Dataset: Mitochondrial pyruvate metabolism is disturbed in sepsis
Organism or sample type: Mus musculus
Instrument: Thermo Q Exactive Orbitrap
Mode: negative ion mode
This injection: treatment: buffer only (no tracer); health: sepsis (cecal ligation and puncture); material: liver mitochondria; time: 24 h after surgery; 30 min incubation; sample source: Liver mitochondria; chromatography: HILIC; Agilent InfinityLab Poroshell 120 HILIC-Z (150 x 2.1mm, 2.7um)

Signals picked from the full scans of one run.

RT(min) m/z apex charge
14.95 99.006 5.6e5 -
15.00 232.978 4.8e5 -
15.01 111.082 9.0e6 1
15.01 224.056 2.8e6 1
15.02 161.046 7.9e6 -
15.02 184.985 9.6e5 -
15.02 176.909 5.3e5 -
15.05 293.150 7.7e5 -
15.07 155.002 6.8e6 -
15.08 161.046 7.7e6 -
15.08 147.030 2.3e6 -
15.08 205.035 2.1e6 1
15.08 113.022 1.2e6 -
15.09 175.097 1.2e7 1
15.09 145.087 1.2e7 1
15.09 191.056 1.0e6 -
15.10 402.994 1.9e6 -
15.14 185.009 1.4e6 -
15.14 167.035 4.8e5 -
15.15 147.030 2.2e6 1
15.15 333.111 1.5e6 -
15.15 177.040 1.5e6 -
15.19 159.066 2.1e6 -
15.24 115.040 7.1e6 -
15.24 147.030 2.0e6 -
15.27 357.087 1.1e7 1
15.27 155.002 6.6e6 -
15.27 140.035 6.5e5 -
15.27 235.028 6.1e5 -
15.27 180.067 4.8e5 -
15.28 208.134 2.9e6 1
15.29 300.180 1.1e6 1
15.29 286.238 6.3e5 -
15.30 240.160 8.5e5 -
15.31 200.093 3.1e6 1
15.31 186.113 1.7e6 -
15.31 223.020 9.0e5 -
15.31 302.160 7.1e5 -
15.31 244.155 6.7e5 -
15.33 161.046 7.7e6 -
15.41 243.134 5.7e5 -
15.47 125.061 3.0e6 -
15.48 165.019 4.4e5 -
15.49 280.158 3.3e6 -
15.50 272.113 1.7e6 -
15.50 136.077 7.3e5 -
15.50 219.051 6.5e5 -
15.50 261.127 4.8e5 -
15.51 170.119 2.6e6 -
15.51 228.123 2.5e6 -
15.51 127.076 2.0e6 -
15.53 185.082 8.2e5 -
15.56 147.030 1.6e6 -
15.57 664.117 7.1e5 1
15.60 161.046 7.8e6 -
15.60 99.045 2.1e6 -
15.61 130.944 1.2e7 -
15.61 143.035 9.5e6 1
15.65 147.030 1.3e6 -
15.69 155.002 5.4e6 1
15.75 121.030 4.7e6 1
15.75 226.072 2.1e6 -
15.84 161.046 7.9e6 -
15.84 263.139 2.0e6 -
15.87 130.944 1.1e7 -
15.88 173.009 5.1e6 1
15.89 147.030 1.4e6 -
15.89 99.082 9.1e5 -
15.93 130.944 1.1e7 -
15.93 426.021 3.9e6 1
15.93 147.030 1.2e6 -
15.93 448.003 4.5e5 -
15.97 156.103 5.7e6 -
15.97 147.030 1.5e6 -
15.97 101.061 9.8e5 -
15.99 141.017 1.1e7 -
16.03 172.098 6.9e6 -
16.05 742.067 2.6e6 1
16.06 172.098 6.8e6 -
16.06 268.118 6.1e6 -
16.11 141.017 1.0e7 -
16.11 157.087 8.0e6 -
16.14 130.944 1.1e7 -
16.14 159.103 6.8e6 -
16.19 159.103 9.7e6 -
16.19 172.098 6.7e6 -
16.21 157.087 1.2e7 -
16.21 155.071 8.9e6 -
16.21 131.071 1.9e6 -
16.23 157.087 1.3e7 -
16.23 172.098 7.7e6 -
16.23 298.068 2.3e6 1
16.24 141.017 1.0e7 -
16.27 175.061 4.6e6 -
16.31 172.098 7.8e6 1
16.32 130.944 1.2e7 -
16.40 147.030 1.2e6 -
16.41 172.098 6.9e6 -
16.42 130.944 1.2e7 -
16.44 270.134 2.8e6 -
16.45 175.061 1.1e7 1
16.49 141.017 1.0e7 -
16.49 156.103 5.6e6 -
16.49 198.113 1.6e6 -
16.52 239.089 4.5e5 -
16.53 300.107 4.6e5 -
16.57 369.274 4.7e5 -
16.59 147.030 1.3e6 -
16.59 289.184 4.6e5 -
16.62 130.944 1.1e7 -
16.65 111.009 2.0e6 1
16.66 224.129 2.7e6 1
16.71 129.056 4.5e6 -
16.73 160.106 3.5e6 1
16.75 130.944 1.0e7 -
16.77 130.944 1.1e7 -
16.77 125.024 1.0e6 -
16.77 241.105 5.9e5 -
16.78 159.030 1.1e7 1
16.78 97.030 1.5e6 -
16.78 147.030 1.3e6 -
16.81 258.134 1.8e6 -
16.82 129.056 7.2e6 -
16.92 130.944 1.1e7 -
16.95 147.030 1.3e6 -
17.00 147.030 1.1e6 -
17.09 129.056 1.2e7 -
17.10 130.944 1.2e7 -
17.13 147.030 1.2e6 -
17.15 129.056 1.2e7 1
17.16 147.030 1.1e6 -
17.17 284.113 7.4e5 -
17.24 129.056 1.0e7 -
17.25 144.067 5.7e6 -
17.28 147.030 1.1e6 -
17.29 226.069 6.2e5 -
17.38 147.030 1.1e6 -
17.41 130.944 1.2e7 -
17.41 141.017 1.1e7 -
17.42 170.082 7.4e6 -
17.45 286.128 1.2e6 -
17.45 171.086 6.5e5 -
17.48 146.090 7.4e5 -
17.50 141.017 1.2e7 -
17.50 147.030 1.3e6 -
17.58 130.944 1.2e7 -
17.58 145.087 1.0e7 -
17.58 282.097 7.0e5 -
17.62 352.157 1.9e6 -
17.62 147.030 1.2e6 -
17.63 141.017 1.2e7 -
17.66 130.944 1.1e7 -
17.70 175.097 5.9e6 -
17.70 143.108 3.1e6 -
17.70 147.030 1.1e6 -
17.72 274.165 1.1e6 1
17.74 165.019 1.1e6 1
17.75 167.035 1.1e6 -
17.76 187.097 4.1e6 1
17.76 176.101 5.4e5 -
17.77 159.066 1.4e6 -
17.79 147.030 1.1e6 -
17.80 129.056 1.1e7 -
17.82 286.165 2.2e6 -
17.85 236.092 4.5e5 -
17.91 147.030 1.2e6 -
17.92 161.046 7.8e6 -
17.93 157.051 1.5e6 -
17.99 128.108 7.3e5 -
18.01 147.030 1.1e6 -
18.02 205.035 6.1e5 -
18.06 129.056 6.9e6 -
18.15 130.944 1.1e7 -
18.18 147.030 1.2e6 -
18.19 243.171 4.6e6 1
18.27 147.030 1.3e6 -
18.35 195.150 5.8e5 -
18.36 130.944 1.2e7 -
18.41 161.046 7.9e6 -
18.41 137.024 1.4e6 -
18.41 147.030 1.3e6 -
18.41 155.002 5.7e6 -
18.41 228.087 5.1e5 -
18.45 143.071 2.6e6 -
18.53 130.944 1.2e7 -
18.59 130.944 1.2e7 -
18.59 147.030 1.3e6 -
18.61 426.021 5.5e5 -
18.65 231.087 5.9e5 -
18.67 154.051 9.5e5 -
18.68 130.944 1.1e7 -
18.74 186.113 3.7e6 1
18.78 130.944 1.1e7 -
18.84 147.030 1.3e6 -
18.93 212.092 1.1e6 -
18.95 130.944 1.2e7 -
18.95 161.046 9.0e6 -
18.97 155.002 5.7e6 -
18.97 147.030 1.5e6 -
19.03 113.022 1.1e6 -
19.03 225.160 4.5e5 -
19.04 130.944 1.2e7 -
19.04 161.046 8.0e6 -
19.04 147.030 1.4e6 -
19.10 178.087 1.4e6 -
19.14 147.030 1.3e6 -
19.15 130.944 1.1e7 -
19.18 296.185 5.7e5 -
19.23 141.019 4.8e5 -
19.30 147.030 1.4e6 -
19.31 130.944 1.2e7 -
19.31 260.149 1.2e6 1
19.32 158.090 9.2e5 -
19.36 99.082 1.3e6 -
19.36 285.181 5.4e5 -
19.37 147.030 1.4e6 -
19.37 99.006 4.8e5 -
19.41 171.066 4.7e6 1
19.41 147.030 1.4e6 -
19.41 169.062 9.2e5 -
19.41 147.020 8.2e5 -
19.41 240.087 6.2e5 -
19.43 282.134 5.0e5 -
19.45 239.140 1.1e6 -
19.49 116.929 1.3e7 -
19.51 163.040 1.0e6 1
19.63 161.046 7.6e6 -
19.63 147.030 1.5e6 -
19.66 263.139 6.9e5 -
19.67 115.040 4.9e6 -
19.67 203.128 7.0e5 -
19.68 116.929 1.3e7 -
19.69 187.097 5.2e6 1
19.69 147.030 1.5e6 -
19.70 135.045 1.0e7 -
19.70 286.238 7.7e5 -
19.70 708.123 4.8e5 -
19.70 199.097 4.7e5 -
19.71 686.141 4.7e6 1
19.71 579.027 7.4e5 1
19.73 222.149 5.5e5 -
19.73 151.076 5.0e5 -
19.74 195.100 5.9e5 -
19.76 135.045 1.2e7 1
19.76 114.101 1.1e6 -
19.80 113.097 1.3e7 -
19.80 161.046 7.2e6 -
19.80 147.030 1.6e6 -
19.87 147.030 1.4e6 -
19.88 161.046 6.8e6 -
19.92 147.030 1.5e6 -
19.94 250.108 4.0e6 1
19.96 161.046 7.3e6 -
19.96 171.103 3.7e6 1
20.05 116.929 1.3e7 -
20.05 161.046 7.6e6 -
20.05 186.113 3.8e6 1
20.05 169.087 1.5e6 -
20.05 147.030 1.5e6 -
20.05 100.077 5.5e5 -
20.09 147.030 1.4e6 -
20.11 214.108 2.5e6 -
20.11 147.041 1.2e6 -
20.12 130.944 1.2e7 -
20.12 161.046 7.1e6 -
20.12 147.030 1.5e6 -
20.16 125.097 8.8e5 -
20.19 621.038 1.1e6 -
20.21 154.124 1.0e6 -
20.27 256.228 8.6e5 -
20.28 161.046 7.6e6 -
20.30 130.944 1.2e7 1
20.35 200.129 4.3e6 -
20.39 189.077 5.4e5 -
20.39 201.132 5.1e5 -
20.40 130.944 1.1e7 -
20.40 147.030 1.5e6 -
20.44 161.046 7.7e6 -
20.45 298.201 5.3e5 -
20.47 116.929 1.2e7 -
20.48 147.030 1.7e6 -
20.49 159.103 1.3e7 -
20.54 116.929 1.1e7 -
20.54 161.046 6.7e6 -
20.54 303.137 5.9e5 -
20.63 784.148 5.8e6 1
20.63 639.034 1.0e6 -
20.63 134.895 5.8e5 -
20.63 806.130 5.1e5 1
20.64 88.988 1.1e6 -
20.67 183.122 7.2e5 -
20.69 638.031 6.2e6 -
20.70 116.929 1.2e7 -
20.70 161.046 8.0e6 -
20.70 191.020 3.3e6 -
20.72 318.510 1.0e6 -
20.72 660.012 5.9e5 -
20.73 182.118 6.4e6 -
20.73 272.113 1.0e6 -
20.76 505.988 6.5e5 -
20.77 277.155 2.8e6 1
20.78 241.105 1.4e6 -
20.79 161.045 7.4e6 -
20.79 96.960 5.3e5 -
20.80 141.017 1.0e7 -
20.80 142.124 7.7e6 -
20.80 147.030 1.6e6 -
20.83 160.106 1.1e7 1
20.87 142.124 1.1e7 -
20.88 295.201 7.4e5 -
20.88 159.106 6.7e5 -
20.89 184.098 3.4e6 -
20.90 159.107 7.3e5 -
20.91 142.124 1.3e7 -
20.91 728.151 1.6e6 1
20.92 716.383 4.7e5 1
20.94 280.210 5.5e5 -
20.96 186.113 7.6e6 1
20.96 339.227 1.9e6 -
20.96 168.103 8.9e5 -
20.96 122.061 7.0e5 -
20.96 253.119 5.7e5 -
20.96 126.092 4.6e5 -
20.97 141.017 1.1e7 -
20.97 279.207 3.4e6 -
20.97 147.030 1.6e6 -
20.97 168.067 1.4e6 -
21.00 161.046 7.9e6 -
21.04 256.118 2.2e6 -
21.04 253.191 7.8e5 -
21.04 137.085 6.0e5 -
21.08 144.103 9.9e5 -
21.09 744.083 1.9e6 -
21.09 424.153 7.6e5 1
21.09 371.537 5.5e5 -
21.10 185.028 4.8e6 -
21.11 313.212 1.5e6 1
21.12 745.086 4.8e5 -
21.14 130.944 1.3e7 -
21.14 187.061 1.1e6 -
21.14 302.196 7.6e5 -
21.21 212.165 3.7e6 1
21.25 271.154 6.4e5 -
21.26 272.186 1.8e6 -
21.27 312.180 7.8e5 -
21.27 243.123 7.3e5 -
21.30 286.238 2.0e6 -
21.31 227.128 2.2e6 1
21.31 326.196 1.2e6 1
21.32 663.048 7.7e5 -
21.34 252.123 1.5e6 -
21.35 116.929 1.3e7 -
21.35 113.097 8.5e6 1
21.35 143.071 2.8e6 -
21.35 239.089 8.0e5 -
21.35 215.092 7.1e5 -
21.37 352.157 1.6e6 -
21.40 246.134 9.2e5 -
21.41 245.139 5.3e5 -
21.46 210.150 1.2e7 1
21.46 115.040 5.3e6 -
21.46 214.108 2.6e6 1
21.46 208.134 2.5e6 -
21.46 214.145 2.3e6 1
21.47 103.040 6.5e6 -
21.47 269.113 6.6e5 -
21.48 244.118 1.1e6 1
21.53 244.155 1.2e7 1
21.56 130.087 6.7e5 -
21.60 174.077 6.3e5 -
21.63 298.237 6.6e5 -
21.65 161.046 7.6e6 -
21.65 173.082 3.2e6 1
21.65 298.128 6.8e5 -
21.69 153.056 2.0e6 -
21.70 130.944 1.2e7 -
21.75 184.098 5.1e6 -
21.76 216.124 1.2e6 -
21.76 134.895 5.0e5 -
21.78 171.103 5.6e6 1
21.78 128.108 2.1e6 -
21.78 185.101 5.3e5 -
21.81 277.155 2.0e6 1
21.84 130.944 1.2e7 -
21.84 161.046 7.6e6 -
21.84 274.165 1.8e6 -
21.84 192.139 1.5e6 -
21.84 242.103 9.2e5 -
21.84 441.296 6.0e5 1
21.84 317.207 5.6e5 -
21.85 156.103 1.3e7 -
21.89 280.154 8.6e5 1
21.90 130.944 1.3e7 -
21.90 288.180 1.2e7 1
21.90 161.046 8.0e6 -
21.90 230.139 1.4e6 1
21.90 264.136 7.7e5 -
21.96 194.118 6.8e5 -
22.04 211.097 4.9e5 -
22.08 130.944 1.2e7 -
